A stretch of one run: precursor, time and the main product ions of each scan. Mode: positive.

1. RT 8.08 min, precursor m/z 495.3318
90.9759: 0.33; 107.0829: 0.42; 143.1053: 0.22; 151.1110: 0.28; 151.1379: 0.30; 165.1337: 0.31; 177.1123: 0.26; 179.1766: 0.24; 223.1011: 0.25; 265.2523: 0.24; 287.1926: 0.26; 379.2600: 0.23; 381.2747: 0.31; 390.9396: 0.26; 457.3690: 0.23; 477.3926: 0.28; 493.3454: 0.34; 495.3358: 1.00

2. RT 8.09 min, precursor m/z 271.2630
89.0559: 0.33; 101.0590: 0.15; 103.0774: 0.65; 115.0776: 0.29; 137.1278: 0.10; 143.1068: 0.51; 163.0711: 0.04; 173.9179: 0.26; 182.2097: 0.20; 191.1780: 0.28; 213.2186: 0.22; 227.2027: 0.34; 237.0118: 0.40; 253.0257: 0.68; 271.2661: 1.00

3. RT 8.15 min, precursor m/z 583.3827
117.0867: 0.27; 171.0851: 0.24; 184.8922: 0.29; 187.0964: 0.26; 239.1559: 0.29; 267.1338: 0.32; 268.0118: 0.24; 270.2490: 0.47; 277.0230: 0.28; 316.2064: 0.29; 316.2842: 0.25; 317.1545: 0.26; 321.2460: 0.26; 469.3509: 0.26; 562.0171: 0.24; 562.4791: 0.33; 581.4431: 0.26; 583.3839: 1.00

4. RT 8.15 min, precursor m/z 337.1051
78.0781: 0.04; 97.8652: 0.04; 115.0755: 0.35; 117.9573: 0.22; 135.0778: 0.15; 140.1026: 0.24; 142.0530: 0.04; 167.1428: 0.39; 204.1644: 0.23; 213.1142: 0.25; 226.0566: 0.04; 268.9466: 0.23; 291.2024: 0.29; 291.2431: 0.19; 319.2822: 0.21; 335.1865: 0.30; 335.2484: 0.21; 337.1057: 1.00

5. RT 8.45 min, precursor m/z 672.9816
85.1028: 0.40; 89.0593: 0.90; 124.0788: 0.63; 133.0856: 1.00; 167.0704: 0.37; 177.1148: 0.79; 183.0556: 0.38; 193.1121: 0.37; 197.0994: 0.37; 197.2251: 0.37; 221.1336: 0.50; 265.1938: 0.40; 283.6860: 0.49; 314.2328: 0.38; 317.7028: 0.53; 325.0332: 0.39; 417.2178: 0.39; 670.4523: 0.68

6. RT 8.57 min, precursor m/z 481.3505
97.0604: 0.08; 211.0612: 0.10; 216.9179: 0.07; 221.1190: 0.09; 221.1929: 0.08; 239.1464: 0.07; 243.1813: 0.10; 273.2273: 0.07; 309.7980: 0.09; 388.0206: 0.08; 410.3236: 0.09; 428.1712: 0.08; 444.3849: 0.07; 464.3334: 0.06; 478.3732: 0.06; 479.1817: 0.08; 479.3695: 0.13; 481.3511: 1.00

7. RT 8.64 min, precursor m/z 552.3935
89.0591: 0.47; 102.0674: 0.55; 177.1119: 0.54; 178.0076: 0.31; 190.1210: 0.34; 243.1813: 0.29; 276.1549: 0.49; 325.7039: 0.31; 334.2973: 0.45; 373.2024: 0.30; 414.7530: 0.30; 422.3419: 0.41; 461.2628: 0.31; 537.0168: 0.31; 540.9056: 1.00; 541.4057: 0.95; 543.3851: 0.48; 549.9171: 0.48

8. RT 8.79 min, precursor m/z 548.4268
101.0948: 0.18; 115.1113: 1.00; 117.0908: 0.70; 159.1367: 0.20; 173.1535: 0.89; 174.1555: 0.24; 175.1315: 0.23; 184.8867: 0.18; 214.1561: 0.35; 231.1958: 0.33; 233.1709: 0.29; 243.1735: 0.24; 291.2153: 0.19; 301.2184: 0.16; 539.9072: 0.20; 540.4117: 0.19; 542.9003: 0.20; 548.4234: 0.19

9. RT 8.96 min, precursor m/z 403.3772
90.9739: 0.46; 133.0851: 0.98; 135.0290: 0.30; 137.8432: 0.14; 151.0968: 1.00; 152.0973: 0.21; 155.1897: 0.10; 208.1629: 0.13; 280.9204: 0.40; 317.1042: 0.28; 333.3685: 0.12; 343.7636: 0.31; 367.3609: 0.31; 368.3599: 0.45; 385.3504: 0.38; 386.3696: 0.54; 401.3130: 0.40; 403.3827: 0.71

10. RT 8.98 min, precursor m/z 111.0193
88.0064: 0.99; 109.0196: 1.00

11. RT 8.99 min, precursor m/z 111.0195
79.9937: 0.32; 111.0213: 1.00

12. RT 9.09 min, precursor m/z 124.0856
102.9059: 0.12; 124.0861: 1.00

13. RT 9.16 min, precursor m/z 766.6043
133.0290: 0.18; 133.0887: 0.17; 144.0833: 0.19; 199.1351: 0.28; 215.1269: 0.67; 216.1290: 0.27; 227.2010: 0.17; 228.9406: 0.18; 259.1575: 0.21; 297.2783: 0.17; 303.1761: 0.24; 334.1857: 0.17; 391.2420: 0.24; 399.8092: 0.19; 473.9868: 0.21; 759.7654: 0.16; 763.4686: 0.17; 766.5995: 1.00

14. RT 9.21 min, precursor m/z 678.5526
103.0370: 0.21; 122.1060: 0.24; 142.9382: 0.26; 153.1682: 0.24; 197.1117: 0.34; 199.1315: 0.30; 215.1275: 0.54; 215.1677: 0.23; 241.2186: 0.31; 259.1580: 0.42; 303.1801: 0.34; 310.8492: 0.32; 371.3996: 0.24; 391.2404: 0.48; 505.3566: 0.21; 511.2891: 0.47; 675.4681: 0.23; 678.5472: 1.00

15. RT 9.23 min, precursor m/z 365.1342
154.9200: 0.50; 158.9669: 0.42; 184.8939: 0.77; 197.1472: 0.22; 252.8738: 0.35; 260.8611: 0.33; 295.1129: 0.56; 298.8711: 0.31; 299.8376: 0.51; 318.8700: 0.29; 325.1053: 0.62; 329.8250: 0.36; 341.9163: 0.35; 347.3227: 0.11; 363.1746: 0.36; 363.2201: 0.15; 363.2466: 0.31; 365.1360: 1.00

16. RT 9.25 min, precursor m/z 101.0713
88.9996: 0.50; 101.0719: 1.00

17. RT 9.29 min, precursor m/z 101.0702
100.1100: 0.24; 101.0716: 1.00; 101.3570: 0.06

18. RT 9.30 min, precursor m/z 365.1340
80.9444: 0.25; 98.9834: 0.18; 99.1219: 0.15; 107.9741: 0.22; 109.0966: 0.17; 166.9834: 0.19; 208.2063: 0.18; 218.8842: 0.30; 226.9540: 0.27; 252.8676: 0.14; 296.0976: 0.13; 298.8609: 0.21; 347.3252: 0.16; 349.1777: 0.23; 349.2148: 0.22; 351.2573: 0.17; 363.2354: 0.21; 365.1381: 1.00

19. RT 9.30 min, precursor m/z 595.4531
87.0432: 0.26; 125.0274: 0.17; 164.9199: 0.29; 177.1072: 0.13; 199.1508: 0.14; 227.9148: 0.26; 235.2126: 0.15; 326.2390: 0.15; 343.1674: 0.14; 348.8843: 0.16; 376.8677: 0.14; 407.3697: 0.18; 440.3673: 0.15; 479.3520: 0.14; 524.8242: 0.13; 557.3984: 0.14; 593.4710: 0.16; 595.4578: 1.00

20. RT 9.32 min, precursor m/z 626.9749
115.1096: 0.94; 116.9124: 0.38; 124.0801: 0.34; 140.0636: 0.33; 173.1510: 1.00; 197.9128: 0.32; 231.1933: 0.59; 243.1742: 0.40; 251.1950: 0.34; 257.2361: 0.33; 261.2049: 0.47; 269.7213: 0.39; 316.1109: 0.35; 322.1908: 0.32; 406.3152: 0.32; 427.2549: 0.32; 429.2813: 0.35; 625.4046: 0.36

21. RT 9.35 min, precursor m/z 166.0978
80.9462: 0.55; 124.0859: 0.82; 125.0719: 0.85; 166.1014: 1.00

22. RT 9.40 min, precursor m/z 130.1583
92.9469: 0.17; 98.9239: 0.26; 111.0171: 0.58; 120.0235: 0.30; 130.1574: 1.00

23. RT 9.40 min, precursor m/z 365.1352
90.9737: 0.28; 151.0888: 0.34; 179.0965: 0.50; 184.0898: 0.42; 184.8890: 0.36; 214.9021: 0.35; 217.0377: 0.39; 226.9476: 0.33; 236.0574: 0.26; 236.8889: 0.24; 252.8765: 0.51; 268.8090: 0.30; 296.9902: 0.23; 298.8658: 0.31; 300.8844: 0.32; 319.2707: 0.31; 326.0157: 0.32; 365.1354: 1.00

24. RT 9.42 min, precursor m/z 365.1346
90.9786: 0.69; 117.9549: 0.27; 147.0092: 0.05; 151.0888: 0.11; 184.8825: 0.34; 216.9089: 0.24; 226.9446: 0.20; 240.1033: 0.29; 298.8672: 0.30; 319.2815: 0.36; 323.9875: 0.35; 336.9203: 0.46; 363.2498: 0.30; 365.1395: 1.00

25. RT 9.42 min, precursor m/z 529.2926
120.9707: 0.27; 142.9398: 1.00; 143.9378: 0.27; 158.9165: 0.30; 158.9604: 0.26; 159.1146: 0.26; 160.9403: 0.29; 161.1320: 0.30; 190.8992: 0.26; 227.2023: 0.30; 242.2242: 0.32; 252.8766: 0.26; 487.2700: 0.25; 487.3841: 0.24; 511.2775: 0.39; 513.2818: 0.25; 526.4215: 0.26; 529.2941: 0.44

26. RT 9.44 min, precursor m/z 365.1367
90.9758: 0.28; 111.0445: 0.30; 158.9668: 0.22; 161.1120: 0.20; 184.8878: 0.17; 190.8975: 0.27; 203.1060: 0.27; 226.9538: 0.27; 252.8737: 0.14; 266.0882: 0.20; 270.8829: 0.23; 296.8638: 0.26; 323.2153: 0.19; 324.1953: 0.22; 344.1768: 0.14; 347.2854: 0.15; 363.1061: 0.18; 365.1338: 1.00

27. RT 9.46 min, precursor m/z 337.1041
107.9596: 0.25; 111.0487: 0.37; 157.0277: 0.31; 169.9530: 0.17; 171.0302: 0.18; 190.9030: 0.35; 197.1302: 0.09; 200.9557: 0.24; 213.0210: 0.07; 226.9478: 0.19; 252.8642: 0.23; 297.3401: 0.19; 318.6888: 0.14; 319.2746: 0.22; 320.0956: 0.08; 320.2735: 0.14; 335.1277: 0.19; 337.1031: 1.00

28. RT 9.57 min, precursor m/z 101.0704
99.8893: 0.33; 101.0719: 1.00

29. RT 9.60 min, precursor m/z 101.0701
101.0697: 1.00; 101.2088: 0.20

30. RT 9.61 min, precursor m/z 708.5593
127.0717: 0.38; 128.0776: 0.35; 139.0737: 0.38; 144.0738: 0.40; 158.9693: 0.36; 183.2037: 0.36; 200.9501: 0.34; 201.1119: 1.00; 202.1156: 0.34; 227.0436: 0.38; 282.2525: 0.37; 296.2613: 0.34; 481.3643: 0.38; 601.2275: 0.41; 683.9700: 0.37; 705.9905: 0.38; 706.5753: 0.52; 708.5609: 0.86

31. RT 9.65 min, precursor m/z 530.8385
90.9761: 0.28; 105.0671: 0.19; 142.9454: 0.24; 149.8579: 0.21; 160.9586: 0.30; 204.1136: 0.19; 224.8868: 0.20; 226.9501: 1.00; 226.9964: 0.25; 227.2031: 0.23; 232.1317: 0.29; 268.9600: 0.22; 298.8546: 0.26; 342.7618: 0.26; 438.8302: 0.20; 495.8619: 0.19; 508.3431: 0.28; 529.2957: 0.31

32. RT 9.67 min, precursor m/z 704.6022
87.9154: 0.22; 109.0981: 0.25; 117.0933: 0.23; 195.1542: 0.25; 237.2175: 0.23; 238.1399: 0.27; 255.2287: 0.39; 267.2307: 0.40; 281.2477: 1.00; 282.2488: 0.25; 307.2750: 0.25; 432.0728: 0.25; 440.3183: 0.24; 482.8500: 0.22; 588.7145: 0.24; 670.9850: 0.28; 687.5867: 0.35; 704.5991: 0.41

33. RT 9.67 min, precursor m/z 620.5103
107.0653: 0.44; 123.1168: 0.36; 195.1209: 0.36; 201.1116: 0.90; 226.9575: 0.37; 255.2224: 0.38; 268.9308: 0.47; 284.9139: 0.49; 292.9321: 0.43; 305.1550: 1.00; 358.2635: 0.36; 425.2980: 0.36; 452.7226: 0.62; 497.1378: 0.41; 510.8428: 0.42; 611.9714: 0.40; 618.4850: 0.51; 620.5120: 0.63

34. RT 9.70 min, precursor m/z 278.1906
90.9627: 0.90; 91.0499: 0.83; 100.8932: 0.69; 105.0669: 0.83; 107.9659: 1.00; 125.9762: 0.77; 140.1308: 0.08; 149.0192: 0.68; 191.0846: 0.76; 216.9152: 0.89; 233.1349: 0.52; 238.9039: 0.75; 256.8983: 0.48; 261.9250: 0.89

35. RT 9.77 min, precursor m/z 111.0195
101.0068: 1.00; 102.8896: 0.22

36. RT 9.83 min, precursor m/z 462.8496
82.9871: 0.21; 90.9775: 0.37; 127.1474: 0.28; 158.9615: 0.74; 181.1993: 0.19; 183.2199: 0.22; 206.8630: 0.28; 212.8848: 0.19; 224.9429: 0.27; 226.9512: 1.00; 265.2524: 0.24; 266.1921: 0.17; 337.2493: 0.16; 346.8004: 0.29; 350.8139: 0.20; 351.1379: 0.25; 401.7676: 0.24; 460.2006: 0.17

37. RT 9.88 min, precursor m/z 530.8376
90.9766: 0.22; 120.9859: 0.21; 142.1308: 0.19; 155.0682: 0.20; 158.9684: 0.40; 200.9639: 0.19; 226.9483: 1.00; 228.8983: 0.17; 257.9629: 0.17; 326.8813: 0.25; 347.7889: 0.26; 403.2704: 0.19; 437.7836: 0.17; 487.2960: 0.17; 496.3069: 0.27; 505.9235: 0.22; 519.7755: 0.19; 528.4451: 0.22

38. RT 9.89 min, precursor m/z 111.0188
88.9994: 0.79; 98.0066: 1.00; 98.9594: 0.88; 111.0192: 0.99

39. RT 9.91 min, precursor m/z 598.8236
158.9697: 0.31; 186.8892: 0.18; 200.9510: 0.18; 226.9501: 1.00; 227.9429: 0.20; 242.8370: 0.19; 249.1380: 0.20; 268.9654: 0.21; 294.9621: 0.16; 298.8842: 0.19; 301.1051: 0.20; 316.2974: 0.17; 326.8906: 0.18; 351.8155: 0.18; 418.2902: 0.22; 430.9163: 0.18; 465.1685: 0.21; 596.8672: 0.22

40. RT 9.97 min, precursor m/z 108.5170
86.0020: 0.20; 89.0071: 0.22; 89.9605: 0.28; 90.9436: 0.20; 97.0095: 0.32; 98.0118: 1.00; 98.9596: 0.09; 99.8853: 0.11; 100.0122: 0.24; 100.9490: 0.05

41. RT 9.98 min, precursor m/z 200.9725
115.9768: 0.38; 139.9637: 0.36; 141.9580: 0.34; 143.9557: 0.28; 155.9746: 0.52; 159.9450: 0.41; 159.9660: 0.32; 160.9811: 0.29; 161.9726: 0.28; 164.9345: 0.29; 168.9749: 0.34; 174.9864: 0.30; 177.9539: 0.36; 177.9785: 0.32; 179.9491: 0.30; 182.9832: 0.29; 184.9542: 0.28; 200.9717: 1.00

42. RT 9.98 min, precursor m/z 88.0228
77.4994: 0.52; 83.0414: 0.05; 88.0223: 1.00

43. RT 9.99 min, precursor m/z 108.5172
86.0048: 0.28; 87.0029: 0.54; 88.0046: 0.16; 89.9491: 0.10; 90.9449: 0.23; 90.9645: 0.10; 92.9547: 0.15; 95.0121: 0.16; 95.0575: 0.15; 96.0084: 1.00; 96.0285: 0.16; 97.0082: 0.32; 98.0138: 0.25; 99.0137: 0.14; 100.0244: 0.16; 105.0138: 0.34; 106.0103: 0.14; 107.0094: 0.15

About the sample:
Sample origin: Homo sapiens
Acquired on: maXis
Sample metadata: time: week 9; material: skin swab, Face; treatment: personal products resumed; method: C18 positive ESI, maXis Q-TOF; clinical group: healthy
Dataset: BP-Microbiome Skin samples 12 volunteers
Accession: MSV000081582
